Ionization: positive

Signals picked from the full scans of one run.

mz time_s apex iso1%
270.869 1080 2.1e1 -
348.848 1080 1.6e1 -
410.744 1081 2.5e1 -
133.972 1081 2.0e1 -
223.901 1081 1.9e1 -
200.990 1082 1.3e1 -
152.999 1082 1.3e1 -
304.878 1082 2.3e1 -
165.979 1082 1.8e1 -
125.470 1083 2.0e1 -
236.935 1083 2.0e1 -
131.931 1083 1.5e1 -
408.763 1083 3.2e1 -
287.874 1084 5.5e1 -
310.835 1084 3.2e1 -
275.883 1085 3.8e1 -
165.446 1085 3.1e1 -
149.954 1085 2.6e1 -
126.962 1085 1.8e1 -
112.023 1085 1.7e1 -
191.928 1085 1.2e1 -
142.965 1086 7.4e1 -
241.881 1086 3.3e1 -
363.777 1086 3.2e1 -
318.779 1086 1.3e1 -
285.886 1087 1.7e1 -
115.971 1087 3.8e1 -
363.772 1087 3.1e1 -
165.450 1088 2.5e1 -
100.512 1088 1.8e1 -
153.945 1088 1.2e1 -
156.965 1088 2.5e1 -
143.959 1090 4.0e1 -
247.857 1090 1.6e1 -
131.932 1090 1.2e1 -
293.834 1090 4.2e1 -
408.764 1091 3.6e1 -
338.829 1091 3.3e1 -
406.766 1091 1.2e1 -
336.839 1092 1.5e1 -
